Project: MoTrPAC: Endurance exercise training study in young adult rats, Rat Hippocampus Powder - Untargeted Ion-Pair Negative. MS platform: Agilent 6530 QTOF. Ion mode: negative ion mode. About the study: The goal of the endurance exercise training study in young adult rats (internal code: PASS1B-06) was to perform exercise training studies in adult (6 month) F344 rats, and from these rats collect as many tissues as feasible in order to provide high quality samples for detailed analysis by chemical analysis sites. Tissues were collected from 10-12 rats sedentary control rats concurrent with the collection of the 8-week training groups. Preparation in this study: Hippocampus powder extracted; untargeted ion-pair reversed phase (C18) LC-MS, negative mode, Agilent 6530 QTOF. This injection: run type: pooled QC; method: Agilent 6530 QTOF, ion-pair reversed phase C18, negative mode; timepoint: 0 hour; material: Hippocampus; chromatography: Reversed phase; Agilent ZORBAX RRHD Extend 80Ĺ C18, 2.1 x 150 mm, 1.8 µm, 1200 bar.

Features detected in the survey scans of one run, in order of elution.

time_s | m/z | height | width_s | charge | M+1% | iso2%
864 | 880.000 | 9.6e2 | 17 | - | - | -
864 | 940.988 | 9.3e2 | 9 | - | - | -
864 | 905.004 | 8.6e2 | 9 | - | - | -
865 | 1186.037 | 2.6e3 | 16 | - | - | -
865 | 391.285 | 2.5e3 | 7 | - | - | -
865 | 1064.017 | 2.2e3 | 11 | - | - | -
865 | 1148.028 | 2.2e3 | 9 | - | - | -
865 | 1082.010 | 2.2e3 | 11 | - | - | -
865 | 1068.021 | 2.1e3 | 11 | - | - | -
865 | 1050.025 | 1.9e3 | 8 | - | - | -
865 | 491.308 | 1.6e3 | 10 | - | - | -
865 | 1127.112 | 1.4e3 | 8 | - | - | -
865 | 916.006 | 1.3e3 | 24 | - | - | -
865 | 949.001 | 1.2e3 | 12 | - | - | -
865 | 967.001 | 1.2e3 | 14 | - | - | -
865 | 598.948 | 1.1e3 | 6 | - | - | -
866 | 1180.026 | 2.6e3 | 11 | - | - | -
866 | 1140.026 | 2.4e3 | 7 | - | - | -
866 | 1144.022 | 2.4e3 | 8 | - | - | -
866 | 1026.016 | 2.3e3 | 17 | - | - | -
866 | 1072.016 | 2.2e3 | 19 | - | - | -
866 | 468.095 | 2.0e3 | 8 | - | - | -
866 | 1062.003 | 2.0e3 | 6 | 1 | 88 | -
866 | 563.344 | 1.9e3 | 6 | - | - | -
866 | 1008.014 | 1.8e3 | 10 | - | - | -
866 | 1056.034 | 1.7e3 | 20 | - | - | -
866 | 1196.027 | 1.7e3 | 22 | - | - | -
866 | 1058.027 | 1.7e3 | 10 | - | - | -
866 | 978.010 | 1.7e3 | 13 | - | - | -
866 | 1018.016 | 1.7e3 | 18 | - | - | -
866 | 1045.017 | 1.3e3 | 12 | - | - | -
866 | 932.013 | 1.3e3 | 7 | - | - | -
866 | 971.007 | 1.2e3 | 12 | - | - | -
866 | 926.005 | 1.1e3 | 9 | - | - | -
866 | 558.276 | 1.1e3 | 11 | - | - | -
866 | 585.331 | 1.1e3 | 7 | - | - | -
867 | 132.922 | 1.7e3 | 12 | - | - | -
867 | 1004.016 | 1.6e3 | 7 | - | - | -
867 | 889.025 | 8.8e2 | 8 | 1 | 80 | -
868 | 1170.018 | 2.2e3 | 14 | - | - | -
868 | 1172.015 | 2.2e3 | 28 | - | - | -
868 | 1030.002 | 2.1e3 | 19 | - | - | -
868 | 545.267 | 2.1e3 | 27 | - | - | -
868 | 723.023 | 2.0e3 | 5 | - | - | -
868 | 1028.008 | 1.9e3 | 26 | - | - | -
868 | 112.982 | 1.7e3 | 18 | - | - | -
868 | 807.993 | 1.6e3 | 12 | - | - | -
868 | 898.979 | 9.1e2 | 11 | - | - | -
869 | 1142.019 | 2.3e3 | 22 | - | - | -
869 | 1086.012 | 2.2e3 | 16 | - | - | -
869 | 1110.009 | 2.1e3 | 11 | - | - | -
869 | 1136.028 | 2.1e3 | 14 | - | - | -
869 | 1174.020 | 2.0e3 | 13 | - | - | -
869 | 1184.029 | 2.0e3 | 14 | - | - | -
869 | 1098.020 | 1.8e3 | 14 | - | - | -
869 | 1048.015 | 1.7e3 | 14 | - | - | -
869 | 994.014 | 1.7e3 | 11 | - | - | -
869 | 1101.016 | 1.5e3 | 12 | - | - | -
869 | 574.294 | 1.5e3 | 14 | - | - | -
869 | 1030.991 | 1.4e3 | 7 | - | - | -
869 | 1095.020 | 1.4e3 | 9 | - | - | -
869 | 944.014 | 1.3e3 | 21 | - | - | -
869 | 873.012 | 1.1e3 | 10 | - | - | -
869 | 901.993 | 1.1e3 | 7 | - | - | -
869 | 955.007 | 9.8e2 | 11 | - | - | -
869 | 895.998 | 9.7e2 | 9 | - | - | -
869 | 910.984 | 9.5e2 | 22 | - | - | -
870 | 494.312 | 2.6e3 | 11 | - | - | -
870 | 1178.015 | 2.0e3 | 11 | - | - | -
870 | 1112.025 | 2.0e3 | 15 | - | - | -
870 | 1002.003 | 1.9e3 | 20 | - | - | -
870 | 1122.015 | 1.9e3 | 12 | - | - | -
870 | 1134.006 | 1.9e3 | 11 | - | - | -
870 | 1080.011 | 1.8e3 | 17 | 1 | 76 | -
870 | 1162.015 | 1.8e3 | 7 | - | - | -
870 | 1039.001 | 1.7e3 | 19 | - | - | -
870 | 1156.014 | 1.7e3 | 11 | - | - | -
870 | 1070.010 | 1.7e3 | 13 | - | - | -
870 | 1014.003 | 1.6e3 | 13 | - | - | -
870 | 1114.009 | 1.6e3 | 11 | - | - | -
870 | 387.015 | 1.6e3 | 22 | - | - | -
870 | 1159.011 | 1.3e3 | 10 | - | - | -
870 | 1117.005 | 1.3e3 | 10 | - | - | -
870 | 1047.003 | 1.3e3 | 10 | - | - | -
870 | 1139.002 | 1.2e3 | 10 | - | - | -
870 | 930.005 | 1.1e3 | 14 | - | - | -
871 | 1014.026 | 1.9e3 | 26 | - | - | -
871 | 992.016 | 1.8e3 | 24 | - | - | -
871 | 1052.033 | 1.6e3 | 7 | - | - | -
871 | 968.025 | 1.2e3 | 28 | - | - | -
871 | 973.019 | 9.6e2 | 13 | - | - | -
872 | 1132.046 | 1.9e3 | 9 | - | - | -
872 | 586.327 | 1.6e3 | 9 | - | - | -
872 | 1152.042 | 1.6e3 | 6 | - | - | -
872 | 1170.055 | 1.5e3 | 6 | - | - | -
872 | 1167.034 | 1.5e3 | 9 | - | - | -
872 | 1135.037 | 1.5e3 | 9 | - | - | -
872 | 1087.037 | 1.4e3 | 6 | - | - | -
872 | 1121.035 | 1.3e3 | 6 | - | - | -
872 | 924.017 | 1.2e3 | 5 | - | - | -
